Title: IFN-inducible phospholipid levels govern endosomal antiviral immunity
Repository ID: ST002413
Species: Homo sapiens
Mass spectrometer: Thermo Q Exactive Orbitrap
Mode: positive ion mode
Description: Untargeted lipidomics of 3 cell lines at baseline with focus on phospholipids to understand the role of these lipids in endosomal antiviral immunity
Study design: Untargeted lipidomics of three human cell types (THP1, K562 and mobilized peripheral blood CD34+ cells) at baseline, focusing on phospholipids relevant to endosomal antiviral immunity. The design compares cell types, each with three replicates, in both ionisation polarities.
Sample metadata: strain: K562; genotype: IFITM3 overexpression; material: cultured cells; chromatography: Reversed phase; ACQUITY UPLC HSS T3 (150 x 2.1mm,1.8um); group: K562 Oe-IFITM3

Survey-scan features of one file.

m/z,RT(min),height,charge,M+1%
684.6495,10.85,4.1e4,1,44
856.6352,10.85,3.6e4,-,-
169.1624,10.85,2.6e4,-,-
674.5566,10.85,2.4e4,-,-
802.6330,10.85,1.4e4,-,-
281.2474,10.85,1.3e4,-,-
841.7158,10.85,1.1e4,-,-
277.1688,10.85,1.1e4,-,-
127.1632,10.85,8.7e3,-,-
706.6815,10.87,8.5e4,1,59
670.6106,10.87,7.2e4,1,62
666.6031,10.87,4.2e4,1,49
339.2894,10.87,3.4e4,-,-
642.5663,10.87,3.0e4,1,45
243.0318,10.87,2.8e4,-,-
221.9794,10.87,2.6e4,-,-
697.5964,10.87,1.9e4,-,-
654.6395,10.87,1.4e4,-,-
604.6026,10.88,6.9e4,-,-
837.6814,10.88,5.1e4,1,53
544.4935,10.88,3.1e4,-,-
282.2543,10.88,1.6e4,-,-
577.5179,10.88,1.3e4,-,-
854.5830,10.88,1.3e4,-,-
220.9593,10.88,1.2e4,-,-
340.3939,10.88,9.8e3,-,-
857.6378,10.90,2.7e4,1,51
798.6812,10.90,1.5e4,-,-
603.5333,10.90,1.5e4,-,-
271.2269,10.90,1.2e4,-,-
295.0703,10.90,1.2e4,-,-
127.1275,10.91,3.3e4,-,-
628.5876,10.91,1.6e4,-,-
522.5973,10.91,1.5e4,-,-
328.1860,10.91,9.5e3,-,-
817.7097,10.94,6.1e4,1,44
672.6265,10.94,4.2e4,-,-
708.6978,10.94,3.4e4,-,-
279.1479,10.94,1.4e4,-,-
277.2163,10.94,1.3e4,-,-
398.9234,10.94,1.1e4,-,-
376.2178,10.94,1.0e4,-,-
163.0755,10.94,1.0e4,-,-
661.5374,10.96,7.5e4,1,47
439.3779,10.96,3.8e4,-,-
664.6236,10.96,3.8e4,-,-
646.6110,10.96,3.1e4,-,-
740.6754,10.96,2.7e4,-,-
726.6602,10.96,2.5e4,-,-
698.6625,10.96,2.3e4,-,-
295.2267,10.96,2.2e4,-,-
155.1009,10.96,2.1e4,-,-
677.5120,10.96,1.8e4,-,-
264.1571,10.96,1.7e4,-,-
154.1230,10.96,1.5e4,-,-
155.1670,10.96,1.3e4,-,-
155.1609,10.97,6.9e4,-,-
676.6603,10.97,4.3e4,1,53
249.2483,10.97,2.2e4,-,-
183.1939,10.97,1.7e4,-,-
662.6450,10.97,1.7e4,-,-
638.6082,10.99,4.2e4,1,42
668.6546,10.99,3.4e4,-,-
197.2108,10.99,1.2e4,-,-
682.5980,11.00,1.1e5,1,51
636.6291,11.00,5.0e4,-,-
720.6860,11.00,3.4e4,-,-
558.5094,11.00,2.5e4,1,36
665.6268,11.00,2.5e4,-,-
568.5665,11.00,2.0e4,-,-
313.1433,11.00,1.5e4,-,-
198.1984,11.00,1.5e4,-,-
137.0797,11.00,9.7e3,-,-
696.5922,11.02,3.2e4,-,-
783.6137,11.02,3.1e4,-,-
786.6390,11.02,2.9e4,1,55
829.7174,11.02,1.7e4,-,-
916.6030,11.02,1.6e4,-,-
916.7081,11.02,1.6e4,-,-
247.0277,11.02,1.2e4,-,-
737.6164,11.03,4.7e4,1,41
736.6115,11.03,3.8e4,-,-
888.7660,11.03,2.3e4,1,79
702.5873,11.03,2.0e4,-,-
708.6135,11.03,1.8e4,-,-
155.1628,11.05,3.4e4,-,-
647.5582,11.06,7.5e4,1,48
155.1478,11.06,6.7e4,-,-
341.3050,11.06,5.7e4,-,-
141.1328,11.06,5.5e4,-,-
712.6811,11.06,4.2e4,1,60
638.6440,11.06,3.8e4,-,-
668.6183,11.06,3.1e4,-,-
169.1629,11.06,2.8e4,-,-
127.1179,11.06,2.1e4,-,-
485.3588,11.06,1.7e4,-,-
800.6539,11.06,1.7e4,-,-
155.0875,11.06,1.4e4,-,-
739.6348,11.08,7.0e4,1,49
670.5984,11.08,3.1e4,1,55
694.6345,11.08,1.8e4,-,-
141.1568,11.08,1.5e4,-,-
183.1940,11.08,1.5e4,-,-
278.2886,11.08,1.4e4,-,-
276.9021,11.08,1.1e4,-,-
203.0088,11.08,1.0e4,-,-
370.2953,11.08,9.1e3,-,-
846.2922,11.09,9.0e4,-,-
672.6264,11.09,8.6e4,-,-
847.2933,11.09,8.4e4,1,73
708.6977,11.09,7.6e4,-,-
703.5632,11.09,4.1e4,-,-
127.1277,11.09,3.3e4,-,-
682.6701,11.09,2.2e4,-,-
605.5487,11.09,1.6e4,-,-
339.2893,11.09,1.5e4,-,-
272.2584,11.09,1.3e4,-,-
180.1747,11.09,1.1e4,-,-
129.1024,11.09,1.1e4,-,-
826.7132,11.11,2.6e4,1,70
155.1008,11.11,1.9e4,-,-
914.7799,11.11,1.6e4,1,68
200.2009,11.11,1.4e4,-,-
591.5704,11.11,1.3e4,-,-
141.1210,11.11,1.2e4,-,-
225.2325,11.11,1.1e4,-,-
572.5249,11.11,5.5e4,1,37
293.2111,11.11,4.1e4,-,-
890.7794,11.11,3.6e4,1,65
928.6758,11.11,2.0e4,-,-
311.2219,11.11,1.6e4,-,-
626.6086,11.14,2.7e4,-,-
940.7948,11.14,1.8e4,-,-
988.6419,11.14,1.4e4,-,-
376.2176,11.14,1.2e4,-,-
134.1444,11.14,1.1e4,-,-
170.1177,11.14,1.0e4,-,-
721.5772,11.14,8.8e4,1,45
725.6400,11.14,6.8e4,1,48
689.5687,11.14,6.2e4,1,46
814.6757,11.14,3.9e4,-,-
467.4092,11.14,2.7e4,-,-
916.7952,11.14,2.6e4,1,66
737.5469,11.14,2.5e4,-,-
704.6914,11.14,2.4e4,-,-
439.3779,11.14,2.4e4,-,-
726.6938,11.14,2.2e4,-,-
944.7401,11.14,1.5e4,-,-
754.6905,11.14,1.4e4,-,-
694.6708,11.14,1.2e4,-,-
155.1071,11.14,1.1e4,-,-
169.1338,11.14,1.0e4,-,-
155.1595,11.16,5.8e4,-,-
674.6421,11.16,4.8e4,-,-
696.6858,11.16,3.7e4,1,58
710.7132,11.16,3.2e4,-,-
840.7284,11.16,1.9e4,-,-
155.1647,11.16,1.9e4,-,-
881.7573,11.16,1.3e4,-,-
705.5441,11.16,1.3e4,-,-
417.3362,11.16,1.1e4,-,-
141.1328,11.17,5.5e4,-,-
169.1629,11.17,2.8e4,-,-
132.1331,11.17,2.3e4,-,-
768.7068,11.17,1.8e4,-,-
715.5889,11.17,1.7e4,-,-
141.1477,11.17,1.5e4,-,-
137.0797,11.17,1.0e4,-,-
710.6290,11.19,9.1e4,1,48
180.1092,11.19,3.7e4,-,-
669.5595,11.19,3.3e4,1,58
143.1454,11.19,3.2e4,-,-
141.1460,11.19,2.9e4,-,-
920.3105,11.19,2.5e4,1,75
301.2164,11.19,1.8e4,-,-
250.2510,11.19,1.5e4,-,-
132.1022,11.19,1.3e4,-,-
144.0380,11.19,1.3e4,-,-
134.1448,11.19,1.1e4,-,-
424.3631,11.19,9.7e3,-,-
858.6373,11.19,9.4e3,-,-
736.6443,11.20,3.4e4,-,-
185.1922,11.20,1.9e4,-,-
942.8106,11.20,1.7e4,-,-
596.5972,11.20,1.7e4,-,-
551.5032,11.20,1.3e4,-,-
828.6912,11.22,4.7e4,1,53
839.6281,11.22,4.7e4,-,-
586.5406,11.22,3.6e4,1,37
183.1936,11.22,1.6e4,-,-
271.2268,11.22,1.2e4,-,-
698.6296,11.23,4.1e4,1,58
740.7118,11.23,3.7e4,-,-
846.7273,11.23,1.5e4,-,-
804.6803,11.23,1.4e4,-,-
265.0866,11.23,1.3e4,-,-
207.1381,11.23,1.2e4,-,-
197.2104,11.23,1.1e4,-,-
680.4821,11.23,8.8e3,-,-
666.6756,11.25,4.0e4,-,-
